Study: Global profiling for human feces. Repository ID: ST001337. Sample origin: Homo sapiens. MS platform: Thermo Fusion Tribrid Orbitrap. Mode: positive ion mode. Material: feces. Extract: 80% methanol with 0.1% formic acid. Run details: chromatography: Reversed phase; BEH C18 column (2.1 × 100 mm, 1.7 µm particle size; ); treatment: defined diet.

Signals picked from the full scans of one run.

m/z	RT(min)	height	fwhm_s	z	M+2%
308.1339	0.92	1.0e6	4	-	-
175.0714	0.92	9.5e5	4	-	-
90.0552	0.92	9.2e5	6	-	-
276.0843	0.92	9.2e5	4	-	-
198.1125	0.92	8.8e5	3	-	-
220.1179	0.92	8.7e5	4	-	-
249.0455	0.92	8.1e5	4	-	-
178.2805	0.92	7.4e5	19	-	-
290.1234	0.92	6.7e5	3	-	-
272.1605	0.92	6.6e5	3	-	-
115.5207	0.92	6.6e5	4	-	-
273.1444	0.92	6.6e5	4	-	-
171.0765	0.92	6.4e5	3	-	-
134.0813	0.92	6.3e5	4	-	-
120.0657	0.92	6.2e5	4	-	-
206.1023	0.92	5.8e5	4	-	-
381.0795	0.92	4.9e5	6	-	-
106.0865	0.92	4.9e5	4	-	-
154.0839	0.92	4.8e5	6	-	-
200.0231	0.92	4.7e5	4	-	-
234.0972	0.92	4.6e5	3	-	-
164.0918	0.92	4.1e5	6	-	-
178.1075	0.92	3.8e5	8	-	-
265.0231	0.92	3.4e5	4	-	-
233.1132	0.92	3.3e5	5	-	-
250.1286	0.92	3.2e5	5	-	-
130.5259	0.92	2.9e5	10	-	-
227.0792	0.92	2.9e5	10	-	-
186.0074	0.92	2.9e5	10	-	-
138.0529	0.92	2.7e5	8	-	-
101.0712	0.92	2.5e5	4	-	-
129.0660	0.92	2.2e5	4	-	-
284.0102	0.92	2.1e5	10	-	-
140.0684	0.92	2.0e5	10	-	-
167.1173	0.92	1.6e5	7	-	-
98.0967	0.93	1.3e6	4	-	-
212.1282	0.93	1.3e6	4	-	-
162.0762	0.93	1.3e6	4	-	-
289.1507	0.93	1.2e6	4	-	-
259.1402	0.93	1.1e6	3	-	-
177.0071	0.93	1.0e6	8	-	-
124.0759	0.93	9.8e5	4	-	-
276.1191	0.93	9.7e5	4	-	-
184.0455	0.93	9.6e5	4	-	-
88.0759	0.93	9.5e5	4	-	-
243.1340	0.93	8.8e5	4	-	-
129.1024	0.93	8.7e5	5	-	-
95.0606	0.93	8.5e5	6	-	-
143.0816	0.93	8.0e5	5	-	-
202.1074	0.93	8.0e5	5	-	-
157.0973	0.93	7.8e5	7	-	-
102.0916	0.93	7.7e5	6	-	-
239.1391	0.93	7.6e5	7	-	-
124.0245	0.93	7.4e5	10	-	-
107.5319	0.93	6.1e5	6	-	-
178.2795	0.93	6.0e5	11	-	-
219.1703	0.93	5.9e5	4	-	-
86.5180	0.93	5.7e5	8	-	-
291.0477	0.93	5.6e5	7	-	-
234.1336	0.93	5.3e5	5	-	-
122.5372	0.93	5.3e5	6	-	-
98.5267	0.93	4.6e5	7	-	-
143.0191	0.93	4.4e5	8	-	-
142.0351	0.93	4.2e5	11	-	-
293.0633	0.93	4.0e5	10	-	-
183.0501	0.93	3.9e5	3	-	-
79.5280	0.93	3.4e5	7	-	-
129.0035	0.93	3.2e5	7	-	-
106.5154	0.93	3.1e5	7	-	-
229.0045	0.93	3.0e5	4	-	-
98.9756	0.93	3.0e5	10	-	-
155.0191	0.93	2.8e5	7	-	-
277.1394	0.93	2.6e5	4	-	-
261.0372	0.93	2.5e5	8	-	-
243.0350	0.93	2.5e5	8	-	-
167.0129	0.93	2.1e5	17	-	-
115.0242	0.93	2.1e5	4	-	-
136.0246	0.93	1.9e5	10	-	-
242.1386	0.93	1.8e5	15	-	-
153.0396	0.93	1.6e5	9	-	-
211.0565	0.93	1.5e5	8	-	-
171.0139	0.93	1.5e5	8	-	-
147.1129	0.95	1.3e6	12	-	-
83.0378	0.95	6.9e5	11	-	-
165.1022	0.95	5.6e5	9	-	-
75.0100	0.95	5.2e5	7	-	-
182.0579	0.95	5.1e5	9	-	-
161.9801	0.95	3.8e5	9	-	-
113.5319	0.95	3.3e5	10	-	-
182.1162	0.95	3.3e5	6	-	-
99.0425	0.95	2.6e5	8	-	-
99.5345	0.95	1.9e5	8	-	-
213.0245	0.95	1.9e5	10	-	-
130.0236	0.95	1.7e5	10	-	-
159.0141	0.95	1.7e5	11	-	-
130.1088	0.97	1.1e6	16	-	-
182.9626	0.97	7.8e5	6	-	-
148.0161	0.97	7.2e5	6	-	-
275.9607	0.97	4.9e5	8	-	-
166.0860	0.97	4.7e5	7	-	-
135.9947	0.97	4.3e5	3	-	-
177.9577	0.97	4.2e5	8	-	-
207.9857	0.97	4.2e5	8	-	-
88.9905	0.97	4.1e5	10	-	-
231.0350	0.97	3.6e5	8	-	-
166.9591	0.97	3.6e5	6	-	-
121.5206	0.97	3.2e5	10	-	-
124.0413	0.97	3.1e5	8	-	-
114.9878	0.97	2.8e5	8	-	-
111.0060	0.97	2.8e5	9	-	-
184.9697	0.97	2.6e5	4	-	-
184.9602	0.97	2.2e5	8	-	-
190.0350	0.97	2.0e5	10	-	-
198.0886	0.99	8.7e5	9	-	-
202.9707	0.99	7.8e5	10	-	-
201.9740	0.99	7.8e5	6	-	-
143.9970	0.99	7.5e5	11	-	-
83.5361	0.99	7.2e5	11	-	-
268.9481	0.99	5.7e5	6	-	-
312.9204	0.99	5.6e5	10	-	-
102.9705	0.99	4.2e5	10	-	-
243.0003	0.99	3.9e5	10	-	-
125.0381	0.99	3.7e5	11	-	-
87.9938	0.99	3.2e5	9	-	-
284.9255	0.99	3.1e5	10	-	-
268.9219	0.99	2.2e5	12	-	-
104.5266	0.99	2.2e5	9	-	-
247.0125	0.99	1.6e5	6	-	-
186.0611	1.01	1.3e6	4	-	-
97.9916	1.01	7.6e5	10	-	-
90.5261	1.01	4.9e5	11	-	-
328.8980	1.01	4.2e5	10	-	-
139.0157	1.01	3.2e5	4	-	-
99.0337	1.01	3.1e5	10	-	-
275.0528	1.03	5.0e5	7	-	-
247.0580	1.03	2.6e5	4	-	-
160.1170	1.03	2.1e5	9	-	-
265.1116	1.05	7.9e5	5	-	-
144.0479	1.05	3.5e5	14	-	-
305.0632	1.05	2.7e5	6	-	-
345.0581	1.05	2.3e5	8	-	-
324.1287	1.05	2.0e5	5	-	-
106.0502	1.05	1.7e5	6	-	-
106.0864	1.05	1.5e5	6	-	-
247.1287	1.07	1.3e6	6	-	-
114.0664	1.07	1.1e6	19	-	-
166.0533	1.07	1.1e6	5	-	-
159.0766	1.07	8.4e5	5	-	-
104.0708	1.07	7.3e5	18	-	-
216.0866	1.07	6.6e5	7	-	-
115.0868	1.07	6.5e5	6	-	-
175.0714	1.07	6.4e5	6	-	-
319.1611	1.07	6.3e5	6	-	-
308.1339	1.07	5.5e5	5	-	-
273.1557	1.07	3.1e5	11	-	-
112.0507	1.07	2.5e5	9	-	-
242.1133	1.07	2.2e5	6	-	-
151.0868	1.07	2.1e5	9	-	-
272.1717	1.07	2.0e5	8	-	-
136.0970	1.07	1.8e5	5	-	-
147.0765	1.07	1.5e5	6	-	-
260.1603	1.07	1.3e5	6	-	-
117.0741	1.09	1.2e6	6	-	-
175.1078	1.09	9.5e5	7	-	-
129.1024	1.09	8.8e5	14	-	-
161.0921	1.09	7.2e5	6	-	-
276.1190	1.09	6.4e5	8	-	-
259.1400	1.09	6.3e5	6	-	-
142.1227	1.09	5.0e5	15	-	-
130.0834	1.09	4.3e5	6	-	-
190.0169	1.09	3.7e5	5	-	-
249.1444	1.09	3.5e5	7	-	-
160.1430	1.09	3.2e5	9	-	-
208.0638	1.09	2.3e5	5	-	-
160.1521	1.09	1.9e5	10	-	-
160.1136	1.09	1.5e5	8	-	-
273.1081	1.10	8.5e5	8	-	-
120.0810	1.10	4.1e5	7	-	-
90.0916	1.10	3.7e5	27	-	-
142.0500	1.10	1.7e5	8	-	-
174.0762	1.12	5.8e5	31	-	-
111.0555	1.12	5.2e5	22	-	-
256.0815	1.12	4.5e5	9	-	-
85.0480	1.12	2.4e5	9	-	-
192.0866	1.12	1.8e5	6	-	-
96.0810	1.12	1.3e5	5	-	-
146.0925	1.15	1.2e6	7	-	-
98.9844	1.15	1.1e6	11	-	-
131.1181	1.15	7.4e5	374	-	-
216.0978	1.15	7.1e5	8	-	-
222.0873	1.15	5.8e5	6	-	-
160.0605	1.15	1.7e5	8	-	-
232.0815	1.15	1.6e5	6	-	-
202.0709	1.15	1.3e5	5	-	-
241.1295	1.17	1.1e6	5	-	-
121.0398	1.17	1.0e6	6	-	-
257.1496	1.17	7.3e5	13	-	-
141.1024	1.17	4.4e5	5	-	-
264.1083	1.17	1.7e5	8	-	-
93.0701	1.17	1.6e5	11	-	-
111.0807	1.17	1.4e5	9	-	-
252.1708	1.18	7.5e5	6	-	-
260.1493	1.18	6.7e5	10	-	-
320.1339	1.18	6.1e5	3	-	-
212.0531	1.18	3.8e5	6	-	-
128.0821	1.18	3.5e5	10	-	-
179.1175	1.18	2.7e5	5	-	-
146.0602	1.18	1.4e5	6	-	-
274.1874	1.20	1.2e6	5	-	-
123.0919	1.20	8.6e5	7	-	-
183.1129	1.20	8.3e5	6	1	-
117.0549	1.20	5.0e5	75	-	-
79.0215	1.20	4.8e5	18	-	-
168.1133	1.20	4.4e5	10	-	-
260.1605	1.22	1.2e6	5	-	-
119.0898	1.22	1.1e6	16	-	-
203.1027	1.22	8.2e5	7	-	-
112.0872	1.22	3.1e5	13	-	-
173.0809	1.22	1.8e5	10	-	-
156.1021	1.24	1.4e6	13	-	-
228.1344	1.24	1.3e6	6	-	-
198.1125	1.24	1.3e6	6	-	-
228.1231	1.24	1.3e6	6	-	-
173.1286	1.24	1.3e6	5	-	-
213.1234	1.24	1.3e6	7	-	-
227.1391	1.24	1.3e6	9	-	-
175.1191	1.24	1.3e6	5	-	-
187.0828	1.24	1.3e6	6	-	-
301.1507	1.24	1.2e6	5	-	-
226.1186	1.24	1.2e6	6	-	-
128.1072	1.24	1.1e6	12	-	-
292.1503	1.24	1.1e6	5	-	-
211.1077	1.24	1.1e6	5	-	-
167.0817	1.24	1.0e6	12	-	-
314.1235	1.24	9.9e5	5	-	-
317.2184	1.24	9.2e5	10	-	-
167.1180	1.24	9.1e5	5	-	-
246.1336	1.24	8.9e5	5	-	-
270.1337	1.24	8.6e5	7	-	-
275.1602	1.24	8.6e5	5	-	-
218.1023	1.24	8.4e5	20	-	-
233.1496	1.24	8.2e5	6	-	-
258.1337	1.24	8.0e5	8	-	-
271.1290	1.24	7.9e5	6	-	-
204.1020	1.24	7.9e5	4	-	-
284.1130	1.24	7.8e5	6	-	-
285.1446	1.24	7.8e5	6	-	-
156.0770	1.24	7.5e5	7	-	-
268.1293	1.24	7.2e5	6	-	-
178.0863	1.24	7.2e5	9	-	-
248.1493	1.24	7.1e5	5	-	-
257.1133	1.24	6.9e5	6	-	-
125.0711	1.24	6.7e5	18	-	-
276.1441	1.24	6.6e5	13	-	-
290.1236	1.24	6.5e5	6	-	-
253.1548	1.24	6.4e5	5	-	-
288.1442	1.24	6.2e5	7	-	-
274.1286	1.24	6.2e5	6	-	-
109.0763	1.24	6.1e5	9	-	-
218.1387	1.24	6.0e5	19	-	-
288.1078	1.24	6.0e5	10	-	-
223.1078	1.24	5.8e5	20	-	-
193.0973	1.24	5.7e5	7	-	-
108.0446	1.24	5.6e5	64	-	-
292.1391	1.24	5.0e5	11	-	-
179.1181	1.24	4.9e5	5	-	-
260.1130	1.24	4.9e5	10	-	-
105.0688	1.24	4.6e5	6	-	-
275.1239	1.24	4.6e5	6	-	-
344.1340	1.24	4.4e5	12	-	-
254.1388	1.24	4.3e5	10	-	-
311.1603	1.24	4.2e5	9	-	-
304.1391	1.24	4.2e5	6	-	-
213.0870	1.24	4.2e5	6	-	-
116.1072	1.24	4.1e5	7	-	-
209.0921	1.24	4.0e5	14	-	-
259.1654	1.24	3.9e5	5	-	-
328.1391	1.24	3.9e5	7	-	-
99.0556	1.24	3.8e5	11	-	-
360.1654	1.24	3.7e5	7	-	-
345.1656	1.24	3.6e5	11	-	-
88.0396	1.24	3.6e5	16	-	-
318.1548	1.24	3.5e5	10	-	-
305.1343	1.24	3.5e5	9	-	-
301.1394	1.24	3.4e5	9	-	-
202.0777	1.24	3.3e5	12	-	-
201.0870	1.24	3.0e5	13	-	-
122.0603	1.24	2.9e5	41	-	-
332.1340	1.24	2.8e5	9	-	-
236.1030	1.24	2.8e5	6	-	-
327.1551	1.24	2.8e5	10	-	-
97.0763	1.24	2.4e5	23	-	-
273.1446	1.26	1.4e6	11	-	-
216.1231	1.26	1.2e6	6	-	-
114.0552	1.26	1.0e6	36	-	-
178.1075	1.26	9.8e5	6	-	-
145.0609	1.26	9.6e5	7	-	-
268.1180	1.26	8.9e5	10	-	-
243.1340	1.26	8.9e5	7	-	-
258.0973	1.26	8.4e5	5	-	-
232.1180	1.26	8.4e5	6	-	-
214.0710	1.26	7.5e5	12	-	-
237.1234	1.26	7.4e5	7	-	-
246.1448	1.26	7.4e5	9	-	-
226.0711	1.26	7.2e5	9	-	-
197.1285	1.26	7.1e5	7	-	-
195.1129	1.26	7.1e5	7	-	-
253.1183	1.26	6.9e5	7	-	-
230.1388	1.26	6.7e5	18	-	-
347.2289	1.26	6.5e5	7	-	-
283.1290	1.26	6.5e5	13	-	-
204.0867	1.26	6.4e5	19	-	-
252.1231	1.26	6.3e5	19	-	-
281.1497	1.26	6.2e5	7	-	-
316.1392	1.26	6.1e5	6	-	-
278.1246	1.26	6.0e5	6	-	-
256.1292	1.26	5.8e5	5	-	-
288.1191	1.26	5.7e5	15	-	-
236.0918	1.26	5.6e5	21	-	-
232.1545	1.26	5.1e5	6	-	-
309.1445	1.26	5.1e5	4	-	-
185.1286	1.26	5.1e5	6	-	-
178.2810	1.26	4.7e5	16	-	-
159.1130	1.26	4.7e5	20	-	-
248.1127	1.26	4.6e5	18	-	-
298.1286	1.26	4.4e5	29	-	-
170.1177	1.26	4.3e5	45	-	-
82.0654	1.26	4.2e5	45	-	-
342.1549	1.26	3.9e5	29	-	-
271.1653	1.26	3.8e5	6	-	-
303.1186	1.26	3.7e5	7	-	-
211.1442	1.26	3.5e5	34	-	-
287.1602	1.26	3.5e5	9	-	-
258.1085	1.26	3.5e5	6	-	-
154.0977	1.26	3.2e5	247	-	-
375.1765	1.26	3.2e5	11	-	-
247.1653	1.29	1.2e6	5	-	-
297.1446	1.29	1.1e6	9	-	-
249.1235	1.29	1.0e6	4	-	-
253.1296	1.29	1.0e6	4	-	-
303.1551	1.29	9.5e5	10	-	-
315.1551	1.29	8.6e5	6	-	-
279.1340	1.29	5.6e5	6	-	-
214.1186	1.29	5.4e5	6	-	-
113.0236	1.29	2.8e5	28	-	-
274.0921	1.29	2.2e5	23	-	-
166.0501	1.29	1.9e5	17	-	-
216.0980	1.31	1.1e6	7	-	-
184.0605	1.31	9.6e5	8	-	-
141.9588	1.31	7.3e5	80	-	-
251.1392	1.31	5.7e5	10	-	-
216.1343	1.31	5.4e5	6	-	-
148.0759	1.31	3.5e5	7	-	-
246.0972	1.31	3.4e5	18	-	-
125.9865	1.31	1.7e5	74	-	-
100.0396	1.31	1.6e5	52	-	-
204.1231	1.33	1.1e6	6	-	-
204.1344	1.33	1.0e6	14	-	-
170.0925	1.33	9.4e5	5	-	-
261.1446	1.33	6.7e5	19	-	-
294.1814	1.33	4.0e5	9	-	-
159.0654	1.33	2.5e5	25	-	-
185.1650	1.35	8.1e5	5	-	-
268.1041	1.35	7.9e5	7	-	-
261.1270	1.35	5.8e5	5	-	-
255.1452	1.35	5.1e5	9	-	-
128.0426	1.35	4.0e5	213	-	-
329.1822	1.35	3.9e5	9	-	-
289.0920	1.35	3.5e5	8	-	-
168.0768	1.35	2.6e5	44	-	-
212.0530	1.35	2.6e5	5	-	-
191.0745	1.35	1.8e5	7	-	-
288.1555	1.35	1.7e5	20	-	-
103.0392	1.37	1.0e6	109	-	-
269.1610	1.37	8.1e5	5	-	-
269.1497	1.37	7.8e5	10	-	-
251.1028	1.37	7.7e5	8	-	-
203.1392	1.39	1.2e6	6	-	-
162.0552	1.39	9.0e5	8	-	-
101.0236	1.39	8.9e5	6	-	-
300.1444	1.39	8.1e5	6	-	-
266.1865	1.39	7.1e5	6	-	-
218.0847	1.39	6.4e5	7	-	-
171.0878	1.39	6.2e5	11	-	-
186.1182	1.39	5.4e5	12	-	-
172.1334	1.39	4.6e5	23	-	-
192.0691	1.39	3.4e5	8	-	-
182.0449	1.39	1.6e5	17	-	-
218.1137	1.41	1.2e6	5	-	-
180.0657	1.41	1.0e6	8	-	-
209.1286	1.41	9.8e5	7	-	-
229.1548	1.41	9.1e5	21	-	-
206.1178	1.41	7.5e5	6	-	-
289.1397	1.41	7.2e5	8	-	-
241.1184	1.41	6.9e5	22	-	-
284.0992	1.41	5.9e5	5	-	-
172.1082	1.41	5.9e5	5	-	-
202.1187	1.41	5.7e5	6	-	-
190.0864	1.41	5.6e5	18	-	-
221.0922	1.41	4.6e5	9	-	-
